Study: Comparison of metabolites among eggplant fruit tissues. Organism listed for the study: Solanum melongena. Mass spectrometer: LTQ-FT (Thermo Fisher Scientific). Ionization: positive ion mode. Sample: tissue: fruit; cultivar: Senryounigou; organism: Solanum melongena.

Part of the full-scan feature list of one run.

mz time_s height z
1101.828 2551 9.3e2 -
1133.833 2551 8.2e2 -
786.602 2553 1.7e3 -
551.357 2553 1.4e3 -
810.394 2553 9.6e2 -
378.039 2556 2.9e3 -
872.537 2556 1.6e3 -
746.505 2556 1.2e3 -
610.233 2556 8.7e2 -
685.449 2556 7.6e2 -
1103.756 2558 8.3e2 -
295.227 2561 2.3e3 -
935.649 2561 9.1e2 -
405.197 2561 8.0e2 -
280.248 2561 6.3e2 -
189.015 2564 5.9e2 -
1124.710 2567 2.4e3 -
810.326 2567 9.5e2 -
761.517 2567 8.5e2 -
703.510 2569 1.3e3 -
266.233 2569 1.1e3 -
728.568 2569 9.7e2 -
1102.637 2569 8.3e2 -
745.489 2569 7.3e2 -
687.496 2572 3.4e3 -
376.051 2572 8.2e2 -
736.477 2575 2.3e3 1
1124.741 2575 1.1e3 -
1124.786 2575 9.4e2 -
683.463 2575 8.8e2 -
744.443 2575 6.5e2 -
540.591 2575 6.2e2 -
737.518 2578 9.5e2 -
236.179 2578 6.4e2 -
736.531 2581 2.1e3 -
470.358 2581 1.3e3 -
609.269 2583 1.7e3 -
550.829 2583 7.4e2 -
1133.838 2586 1.1e3 -
810.392 2589 7.9e2 -
736.455 2591 1.6e3 1
1133.791 2591 1.6e3 -
1119.864 2591 1.2e3 -
559.353 2591 1.2e3 -
737.534 2591 9.6e2 -
188.017 2591 8.4e2 -
736.416 2591 8.1e2 -
776.583 2591 7.7e2 -
1135.750 2594 1.2e3 -
377.029 2594 7.5e2 -
574.320 2594 7.3e2 -
376.019 2597 2.2e3 -
654.509 2597 1.9e3 -
954.578 2597 1.3e3 -
1118.551 2597 1.1e3 1
611.287 2597 1.1e3 -
614.512 2597 1.0e3 -
954.689 2597 9.6e2 -
954.670 2597 9.5e2 -
573.328 2597 9.5e2 -
590.330 2599 2.6e3 -
954.525 2599 1.5e3 -
613.445 2599 1.5e3 -
1140.703 2599 1.2e3 -
380.022 2599 1.2e3 -
738.497 2599 1.2e3 -
937.628 2599 1.1e3 -
1132.642 2599 7.3e2 -
1118.644 2602 1.8e3 -
573.318 2602 1.7e3 -
954.493 2602 1.6e3 1
1133.709 2602 1.5e3 -
555.273 2602 1.3e3 -
378.052 2602 1.2e3 -
573.272 2602 1.2e3 -
555.304 2602 1.2e3 -
743.470 2602 9.7e2 -
376.053 2602 9.6e2 -
380.012 2602 6.1e2 -
188.018 2602 5.4e2 -
613.496 2605 3.5e3 1
613.470 2605 2.1e3 -
1118.633 2605 1.8e3 -
1146.756 2605 1.7e3 -
1102.616 2605 1.3e3 -
1102.538 2605 1.1e3 -
937.655 2605 1.1e3 -
555.256 2605 6.3e2 -
573.282 2607 1.5e3 -
1121.730 2607 1.4e3 -
613.432 2607 1.4e3 -
391.285 2607 1.3e3 -
573.289 2607 1.2e3 -
1133.660 2607 1.0e3 -
1124.765 2607 7.3e2 -
775.560 2610 1.9e3 1
775.580 2610 1.6e3 -
306.739 2610 9.8e2 -
306.742 2610 9.6e2 -
955.578 2610 8.5e2 -
379.030 2610 8.1e2 -
1118.776 2613 3.4e3 -
613.509 2613 2.4e3 -
339.345 2613 1.6e3 -
775.518 2613 1.1e3 1
266.232 2613 1.1e3 -
937.469 2613 7.9e2 -
937.554 2613 5.5e2 -
954.637 2615 2.9e3 -
775.495 2615 2.1e3 1
1101.578 2615 1.8e3 1
1120.756 2615 1.7e3 -
954.657 2615 1.6e3 1
757.525 2615 1.5e3 -
306.735 2615 1.3e3 -
937.529 2615 1.2e3 -
308.001 2615 1.2e3 -
338.333 2615 1.2e3 -
1132.831 2615 1.1e3 -
1120.785 2615 1.1e3 -
1118.815 2618 2.8e3 -
378.016 2618 2.2e3 -
954.555 2618 2.1e3 1
1102.791 2618 1.7e3 -
1147.759 2618 1.4e3 -
1125.710 2618 1.3e3 -
1119.642 2618 1.3e3 -
188.017 2618 9.4e2 -
613.471 2620 1.9e3 1
1103.754 2620 1.2e3 -
955.528 2620 1.1e3 -
775.476 2620 9.6e2 -
775.454 2620 9.2e2 -
609.242 2620 9.1e2 -
742.540 2623 8.8e2 -
737.476 2623 8.4e2 -
551.331 2623 6.3e2 -
1118.862 2625 9.8e2 -
738.498 2625 9.6e2 -
1132.656 2628 1.1e3 -
1118.597 2628 1.0e3 -
954.679 2628 6.4e2 -
387.759 2628 6.3e2 -
857.530 2631 1.2e3 -
758.569 2631 7.7e2 -
609.294 2636 2.7e3 -
839.497 2636 1.8e3 1
1135.748 2638 1.1e3 -
236.179 2638 7.6e2 -
1132.611 2638 6.3e2 -
1119.599 2641 9.7e2 -
550.829 2641 7.3e2 -
368.241 2641 5.3e2 -
377.041 2644 2.0e3 -
703.510 2644 1.3e3 -
610.297 2644 1.0e3 -
810.350 2644 8.8e2 -
540.602 2644 7.1e2 -
685.418 2644 6.6e2 -
1102.830 2644 6.5e2 -
745.503 2646 2.5e3 1
541.281 2646 1.9e3 -
376.019 2646 1.9e3 -
1119.636 2646 1.1e3 -
339.345 2649 3.2e3 -
506.325 2649 2.4e3 -
338.346 2649 2.0e3 -
708.469 2649 1.2e3 -
743.449 2649 8.8e2 -
745.490 2649 8.1e2 -
1126.685 2649 8.1e2 -
810.828 2649 7.6e2 -
856.526 2652 1.8e3 -
338.334 2652 1.7e3 -
1142.660 2652 1.2e3 -
724.492 2652 9.8e2 -
338.326 2652 8.0e2 -
169.170 2652 7.6e2 -
1139.699 2654 1.6e3 -
743.525 2654 7.8e2 -
540.594 2654 7.4e2 -
760.513 2657 1.3e3 -
810.394 2657 1.3e3 -
1119.870 2657 6.7e2 -
610.309 2657 6.4e2 -
117.589 2657 6.3e2 -
1119.553 2657 5.7e2 -
378.006 2657 5.6e2 -
378.016 2660 2.2e3 1
339.337 2660 8.1e2 -
780.556 2660 7.0e2 -
685.447 2660 6.6e2 -
378.000 2660 4.3e2 -
710.484 2662 1.6e3 -
338.350 2662 1.4e3 -
1102.619 2662 1.2e3 -
736.456 2662 7.4e2 -
469.339 2662 4.7e2 -
701.512 2665 1.5e3 -
266.232 2665 9.9e2 -
